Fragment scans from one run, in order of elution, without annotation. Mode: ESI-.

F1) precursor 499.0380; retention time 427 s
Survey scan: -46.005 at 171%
150.0552 (11), 176.1392 (12), 186.1897 (12), 213.0155 (19), 275.8081 (11), 302.2349 (23), 453.0337 (100)

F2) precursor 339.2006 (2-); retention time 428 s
51.6947 (2), 53.8407 (2), 60.7307 (3), 61.9736 (2), 73.9764 (2), 90.8470 (2), 138.6675 (2), 183.0121 (11), 185.6086 (2), 215.0538 (3), 216.6628 (8), 278.9862 (6), 290.9865 (5), 298.9952 (4), 318.9785 (4), 339.2005 (100)

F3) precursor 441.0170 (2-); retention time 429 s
60.9897 (5), 60.9929 (9), 61.5670 (4), 73.2730 (3), 96.9588 (8), 98.3093 (4), 104.0371 (4), 160.6039 (4), 165.8033 (4), 173.0378 (4), 208.4201 (3), 216.0005 (4), 233.9407 (4), 441.0170 (100)

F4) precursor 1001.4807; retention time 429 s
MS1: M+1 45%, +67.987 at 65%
91.5593 (74), 94.1646 (66), 125.7452 (67), 164.1000 (65), 359.0625 (77), 384.4978 (69), 661.1011 (100)

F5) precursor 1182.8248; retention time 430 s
217.1600 (100), 637.0729 (32), 832.0013 (41), 1050.0355 (34)

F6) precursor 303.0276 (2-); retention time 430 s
50.7314 (9), 54.8564 (11), 58.4709 (12), 60.9874 (11), 60.9903 (16), 87.8567 (10), 131.0315 (10), 144.7297 (11), 147.7328 (11), 216.9881 (28), 242.9873 (15), 257.0215 (100), 272.6981 (11), 282.9818 (38), 289.2040 (10), 301.0305 (12)

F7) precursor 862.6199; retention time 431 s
112.9041 (73), 213.0154 (100), 228.2109 (76), 512.5888 (85), 651.7032 (84), 761.4265 (92)

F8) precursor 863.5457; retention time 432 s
60.9856 (80), 61.8992 (33), 130.0177 (32), 132.8626 (41), 161.1425 (37), 213.0138 (100), 266.0320 (32), 268.2314 (32), 367.0144 (39)

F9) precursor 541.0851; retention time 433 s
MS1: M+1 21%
195.0234 (6), 213.0142 (52), 302.1835 (5), 440.9751 (4), 497.0172 (8), 497.0954 (100)

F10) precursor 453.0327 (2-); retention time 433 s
53.5583 (6), 53.5732 (5), 54.0522 (6), 60.6947 (7), 66.5139 (6), 83.7205 (6), 84.8590 (6), 143.0107 (27), 196.6587 (6), 213.0138 (57), 217.3150 (20), 217.3707 (6), 239.0095 (10), 259.1509 (7), 361.6926 (8), 453.0357 (100)

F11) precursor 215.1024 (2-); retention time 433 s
60.9877 (19), 60.9905 (15), 73.5877 (14), 98.2427 (13), 99.0265 (16), 116.7506 (13), 116.9945 (16), 122.8935 (44), 125.8723 (60), 128.9947 (37), 166.9920 (61), 186.8973 (48), 194.9869 (100), 195.0052 (29), 221.7370 (14)

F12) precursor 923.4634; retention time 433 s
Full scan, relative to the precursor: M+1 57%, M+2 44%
101.9654 (53), 138.9260 (46), 140.9835 (48), 192.8960 (45), 197.9975 (44), 219.7726 (53), 286.1981 (55), 302.1874 (100), 405.8420 (52), 471.9507 (47), 568.5674 (60)

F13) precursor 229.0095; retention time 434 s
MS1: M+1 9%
229.0094 (100)

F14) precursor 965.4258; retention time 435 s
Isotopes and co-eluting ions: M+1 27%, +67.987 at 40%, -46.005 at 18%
78.9579 (100), 222.8134 (28), 302.2419 (53), 412.4843 (26)

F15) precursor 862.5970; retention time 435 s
60.9052 (12), 60.9699 (36), 90.0553 (14), 140.0269 (14), 179.9737 (12), 213.0145 (35), 214.8660 (100), 258.9612 (18), 311.2597 (16), 313.0478 (12), 330.4091 (14), 396.0041 (14), 453.9852 (15)

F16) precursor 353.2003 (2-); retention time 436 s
60.6882 (7), 78.0568 (3), 89.0535 (3), 96.9591 (36), 102.9479 (4), 110.4792 (3), 137.8910 (4), 217.4396 (8), 217.4633 (7), 233.4979 (4), 262.3856 (4), 266.9869 (8), 312.9913 (6), 353.2010 (100)

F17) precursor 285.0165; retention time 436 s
66.0064 (7), 178.9928 (8), 194.1475 (7), 216.9897 (18), 224.9977 (7), 244.9847 (24), 257.0220 (100), 264.9874 (33)

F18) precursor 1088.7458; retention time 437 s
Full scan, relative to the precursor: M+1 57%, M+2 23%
143.1188 (34), 144.1024 (26), 146.1186 (29), 155.0816 (79), 157.1344 (28), 186.1244 (51), 197.1293 (100), 256.2031 (47), 351.2220 (30), 434.9422 (29), 616.6035 (26), 637.8486 (30), 704.5966 (31), 893.6185 (31), 1040.6448 (27), 1088.7389 (47)

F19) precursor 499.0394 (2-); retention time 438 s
54.5675 (11), 60.6398 (17), 69.3535 (12), 175.9738 (12), 185.3781 (13), 218.8532 (31), 453.0336 (100), 492.9504 (12)

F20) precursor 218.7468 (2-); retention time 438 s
51.6879 (18), 56.3276 (19), 59.6179 (21), 60.6377 (23), 64.7573 (20), 121.8746 (24), 131.0830 (20), 132.9897 (39), 154.9926 (32), 170.9863 (66), 171.0026 (22), 178.9917 (86), 190.9911 (29), 198.9814 (100), 198.9994 (92)

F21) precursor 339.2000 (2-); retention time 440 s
59.4290 (2), 60.7292 (3), 60.7321 (2), 64.8256 (2), 148.3257 (2), 183.0108 (8), 216.6622 (8), 250.9914 (2), 278.9868 (6), 290.9857 (3), 318.9816 (4), 339.2000 (100)

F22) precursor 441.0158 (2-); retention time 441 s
56.7476 (4), 60.9895 (10), 73.8937 (4), 79.2506 (3), 81.4799 (5), 90.0355 (4), 96.9586 (11), 99.0345 (5), 105.4648 (4), 137.5045 (5), 154.8198 (5), 217.6046 (4), 332.1272 (5), 348.2504 (4), 380.9832 (4), 441.0171 (100), 458.8399 (5)

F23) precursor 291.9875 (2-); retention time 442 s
60.9883 (4), 77.9644 (4), 228.0252 (100), 291.9876 (99), 302.1886 (3)

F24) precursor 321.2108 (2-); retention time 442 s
53.1301 (3), 55.0703 (4), 61.5229 (3), 87.2451 (3), 96.9592 (37), 146.9375 (3), 146.9605 (6), 153.2684 (3), 171.6681 (3), 174.9559 (11), 188.3806 (3), 188.5147 (3), 216.8922 (12), 216.9896 (6), 223.8682 (4), 252.9889 (4), 254.9859 (7), 260.9963 (4), 280.9852 (5), 300.9918 (11), 321.2106 (100)

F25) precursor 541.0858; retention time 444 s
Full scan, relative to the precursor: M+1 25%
60.9029 (13), 145.8246 (6), 195.0241 (7), 213.0141 (76), 215.0852 (38), 215.1107 (9), 241.0550 (6), 347.9871 (7), 486.8356 (6), 497.0956 (100)

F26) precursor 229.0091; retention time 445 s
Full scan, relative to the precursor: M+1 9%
229.0090 (100)

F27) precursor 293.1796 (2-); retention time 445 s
96.9590 (53), 193.1589 (3), 215.5922 (5), 229.0285 (3), 242.9858 (2), 252.9898 (3), 272.9987 (4), 293.1792 (100)

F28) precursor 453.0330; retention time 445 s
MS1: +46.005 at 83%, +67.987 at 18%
60.9897 (8), 70.9546 (6), 143.0104 (24), 213.0141 (51), 453.0344 (100)

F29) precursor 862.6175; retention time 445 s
200.0983 (26), 208.7716 (29), 213.0139 (55), 217.1677 (100), 223.0838 (25)

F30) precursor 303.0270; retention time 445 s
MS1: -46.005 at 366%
51.0006 (11), 79.9563 (17), 214.9927 (13), 216.9883 (30), 217.1662 (42), 237.8579 (11), 257.0215 (100), 262.9940 (20), 282.9820 (38)

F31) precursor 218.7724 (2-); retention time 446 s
60.9870 (18), 60.9899 (30), 89.0227 (21), 92.0178 (18), 132.9889 (24), 170.9861 (71), 178.9920 (69), 190.9903 (21), 198.9809 (100), 198.9988 (84)

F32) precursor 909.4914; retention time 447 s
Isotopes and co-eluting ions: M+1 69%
68.2735 (67), 86.4377 (74), 100.7552 (77), 103.5454 (62), 147.7383 (72), 266.3450 (70), 277.3588 (81), 311.0916 (77), 328.4633 (74), 651.7902 (100), 760.2089 (69)

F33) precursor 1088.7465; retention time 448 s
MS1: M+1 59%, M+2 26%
143.1182 (38), 155.0821 (58), 197.1291 (73), 214.9394 (100), 214.9655 (74), 282.1771 (23), 310.2140 (24), 508.3572 (26), 614.3243 (21), 764.5712 (20), 1088.7368 (58)

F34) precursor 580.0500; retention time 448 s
205.0117 (6), 212.8744 (6), 277.7104 (6), 367.0354 (9), 580.0501 (100)

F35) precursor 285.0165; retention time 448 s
60.9887 (17), 61.0587 (7), 178.9929 (7), 216.9884 (13), 244.9833 (21), 257.0214 (100), 264.9873 (42)

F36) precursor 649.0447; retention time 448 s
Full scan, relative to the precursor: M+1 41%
54.9429 (13), 60.9848 (30), 297.1917 (12), 398.8563 (14), 431.3307 (12), 435.0224 (30), 649.0450 (100)

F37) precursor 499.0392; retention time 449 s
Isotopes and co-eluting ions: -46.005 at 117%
146.9374 (18), 183.1256 (12), 213.0130 (17), 453.0338 (100)

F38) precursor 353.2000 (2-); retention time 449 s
60.5905 (3), 60.9924 (6), 71.5259 (4), 96.9590 (38), 102.9476 (25), 109.3631 (3), 118.9417 (5), 123.8433 (3), 125.9383 (3), 130.8876 (5), 146.9380 (31), 173.1503 (4), 174.8776 (10), 236.8785 (10), 266.9868 (8), 292.9829 (4), 309.3047 (5), 353.2004 (100)

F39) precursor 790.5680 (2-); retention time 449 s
115.8029 (9), 121.7153 (9), 137.5043 (9), 223.3514 (9), 253.2149 (13), 790.5662 (100)

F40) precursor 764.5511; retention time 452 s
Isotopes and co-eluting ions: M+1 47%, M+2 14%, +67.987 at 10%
60.9850 (19), 60.9882 (12), 510.9276 (12), 540.8745 (12), 764.5521 (100)

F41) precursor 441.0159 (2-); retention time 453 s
59.4232 (4), 60.8139 (10), 96.9585 (6), 112.7814 (4), 169.1792 (5), 172.9354 (5), 207.1019 (5), 215.6770 (31), 255.2019 (5), 302.1971 (7), 441.0163 (100)

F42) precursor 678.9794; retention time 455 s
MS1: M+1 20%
60.9040 (20), 166.9916 (100), 171.0229 (13), 215.0382 (12), 215.0869 (45), 215.1133 (62), 493.3569 (14), 678.9819 (29)

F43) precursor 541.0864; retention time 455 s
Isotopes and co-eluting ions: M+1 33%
52.9915 (7), 60.9021 (10), 195.0235 (12), 213.0144 (79), 215.0788 (31), 215.1051 (28), 231.2201 (8), 497.0965 (100), 521.2335 (7)

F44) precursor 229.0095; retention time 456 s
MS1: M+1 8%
229.0094 (100)

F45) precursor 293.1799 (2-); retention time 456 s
96.9591 (52), 193.1600 (3), 215.5913 (4), 229.0289 (2), 242.9870 (2), 252.9904 (3), 272.9975 (3), 293.1797 (100)

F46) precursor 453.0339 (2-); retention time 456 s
51.9591 (6), 60.9894 (7), 102.0694 (7), 143.0108 (22), 206.3995 (6), 213.0140 (52), 215.5739 (10), 215.6132 (9), 239.0102 (7), 354.7511 (6), 453.0345 (100)

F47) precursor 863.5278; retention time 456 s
60.9901 (79), 66.0968 (38), 84.0316 (37), 213.0139 (100), 398.2124 (36), 435.0272 (32), 478.9740 (34), 778.2369 (36)

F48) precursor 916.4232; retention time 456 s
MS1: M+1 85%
78.9578 (86), 537.8074 (64), 580.9214 (77), 704.0589 (100)

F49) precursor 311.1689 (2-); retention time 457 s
50.5816 (1), 51.4430 (1), 53.0436 (1), 60.6677 (1), 60.6710 (2), 96.6104 (1), 183.0113 (9), 184.0194 (2), 184.8755 (1), 189.2711 (1), 217.9199 (4), 222.0160 (1), 290.9854 (8), 301.0402 (1), 311.1688 (100)

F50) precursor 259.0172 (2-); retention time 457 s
60.6685 (1), 102.9475 (1), 143.0104 (9), 163.0171 (2), 171.0049 (1), 192.9894 (2), 211.0154 (3), 213.0140 (27), 213.0373 (1), 214.0169 (1), 217.9528 (2), 218.9868 (2), 231.0250 (1), 238.9871 (1), 239.0140 (6), 257.0046 (1), 259.0174 (100)

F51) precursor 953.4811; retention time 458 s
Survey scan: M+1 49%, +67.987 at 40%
139.9982 (49), 279.2324 (67), 302.2436 (87), 713.1675 (100), 719.5811 (53), 788.6674 (51)

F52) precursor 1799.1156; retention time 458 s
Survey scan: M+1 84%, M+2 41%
133.8107 (59), 174.4605 (66), 258.1163 (68), 302.1845 (64), 431.9555 (62), 463.0708 (59), 713.3726 (100), 1657.2007 (88)

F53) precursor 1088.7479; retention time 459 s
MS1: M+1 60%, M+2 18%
108.9120 (30), 143.1178 (63), 155.0818 (61), 158.1926 (24), 169.0973 (36), 186.1241 (55), 197.1287 (100), 239.1777 (35), 256.2046 (34), 282.1813 (34), 294.2540 (27), 396.1441 (29), 433.4560 (28), 508.3486 (48), 651.2389 (34), 766.8635 (31), 893.6231 (46), 1088.7510 (47)

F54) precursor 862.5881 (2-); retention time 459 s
195.7931 (33), 217.4400 (100), 217.4619 (43), 264.5147 (36), 387.0246 (51), 435.0199 (78), 475.0359 (39), 532.2942 (36), 649.0507 (45), 1537.2638 (36)

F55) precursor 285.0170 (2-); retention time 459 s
53.0077 (7), 60.9877 (8), 60.9909 (14), 76.4785 (6), 88.4423 (5), 90.3801 (6), 98.3651 (6), 124.5079 (6), 178.9925 (14), 216.9897 (18), 237.7318 (6), 244.9825 (15), 256.9900 (10), 257.0215 (100), 264.9879 (31), 288.6576 (7)

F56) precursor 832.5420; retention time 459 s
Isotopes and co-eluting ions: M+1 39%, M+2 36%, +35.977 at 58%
60.9851 (100), 62.6331 (50), 66.4664 (52), 73.2191 (51), 112.8656 (51), 119.6874 (62), 134.1871 (51), 178.6298 (56), 622.9260 (73)

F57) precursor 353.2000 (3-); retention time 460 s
85.7856 (2), 87.5935 (2), 96.9591 (8), 102.9477 (12), 118.9419 (4), 146.9377 (26), 174.8779 (10), 190.9283 (6), 193.3636 (2), 218.8678 (6), 236.8789 (10), 266.9853 (3), 332.9932 (3), 353.2005 (100), 695.9675 (2), 921.2904 (2)

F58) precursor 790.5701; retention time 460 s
60.9884 (100), 60.9916 (85), 106.9990 (69), 180.9968 (55), 254.0058 (62), 302.2429 (65), 497.2856 (86)

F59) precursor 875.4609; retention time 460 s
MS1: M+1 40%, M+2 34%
136.9555 (35), 214.1690 (34), 217.1752 (100), 279.2319 (85), 642.0805 (35)

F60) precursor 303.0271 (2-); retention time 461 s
51.2701 (14), 60.8643 (12), 60.8675 (19), 84.0592 (12), 96.1418 (11), 156.0164 (12), 215.3129 (93), 216.9887 (34), 227.9043 (13), 242.9871 (19), 257.0221 (100), 262.9946 (21), 282.9822 (52)

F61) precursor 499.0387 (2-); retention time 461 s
52.7120 (15), 60.8654 (28), 108.7157 (15), 113.0479 (14), 172.9255 (14), 213.0139 (17), 215.2875 (52), 215.3126 (44), 219.4718 (18), 248.0263 (16), 254.9993 (15), 255.4655 (15), 302.2315 (15), 408.7765 (17), 453.0323 (100)

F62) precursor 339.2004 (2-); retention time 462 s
56.9940 (2), 58.0328 (2), 60.9887 (4), 71.5612 (2), 183.0111 (8), 222.5291 (2), 222.9801 (2), 278.9874 (4), 290.9846 (3), 298.9937 (3), 302.2381 (5), 318.9853 (4), 339.2007 (100)

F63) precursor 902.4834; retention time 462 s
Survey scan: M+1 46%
71.0381 (46), 99.8805 (39), 279.2340 (56), 302.2372 (100), 504.1856 (46), 573.0292 (46)

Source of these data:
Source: Mus musculus
Instrument: Thermo Q Exactive HF-X Orbitrap
Method: reversed phase C18 lipidomics, positive/negative switching
Extract: water/methanol/MTBE liquid-liquid partition
Material: liver
Genotype: p53 K316P mutant
Strain: C57BL/6J
This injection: experimental factor(s): p53 K316P m/m
Title: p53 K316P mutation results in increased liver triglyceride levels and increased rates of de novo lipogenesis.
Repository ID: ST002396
